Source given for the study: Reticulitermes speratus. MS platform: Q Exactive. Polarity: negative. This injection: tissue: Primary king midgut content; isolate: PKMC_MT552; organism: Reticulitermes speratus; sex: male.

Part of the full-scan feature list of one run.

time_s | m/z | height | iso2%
2036 | 437.815 | 1.8e4 | -
2036 | 556.797 | 1.6e4 | -
2036 | 840.448 | 1.6e4 | -
2036 | 880.592 | 1.6e4 | -
2036 | 406.848 | 1.5e4 | -
2036 | 253.955 | 1.4e4 | -
2038 | 938.468 | 3.0e4 | -
2038 | 803.520 | 2.6e4 | -
2038 | 885.454 | 2.3e4 | -
2038 | 838.492 | 2.2e4 | -
2038 | 888.454 | 2.2e4 | -
2040 | 766.537 | 2.5e4 | -
2040 | 487.811 | 1.7e4 | -
2042 | 887.565 | 3.3e4 | -
2042 | 778.560 | 2.3e4 | -
2042 | 454.892 | 1.6e4 | -
2044 | 315.833 | 1.7e4 | -
2044 | 440.792 | 1.5e4 | -
2046 | 432.856 | 2.2e4 | -
2046 | 660.460 | 1.5e4 | -
2047 | 1221.782 | 3.7e4 | -
2047 | 1175.774 | 3.0e4 | -
2047 | 788.590 | 2.5e4 | -
2047 | 430.885 | 1.5e4 | -
2049 | 500.784 | 2.8e4 | -
2049 | 755.532 | 2.0e4 | -
2051 | 676.798 | 1.4e4 | -
2053 | 529.268 | 1.8e4 | -
2053 | 309.857 | 1.6e4 | -
2054 | 500.844 | 1.7e4 | -
2056 | 427.857 | 1.9e4 | -
2056 | 446.834 | 1.5e4 | -
2057 | 863.565 | 2.2e4 | -
2059 | 309.860 | 1.9e4 | -
2059 | 488.828 | 1.8e4 | -
2059 | 889.542 | 1.7e4 | -
2059 | 915.557 | 1.5e4 | -
2059 | 266.969 | 1.5e4 | -
2064 | 650.403 | 4.1e4 | -
2064 | 792.541 | 4.1e4 | -
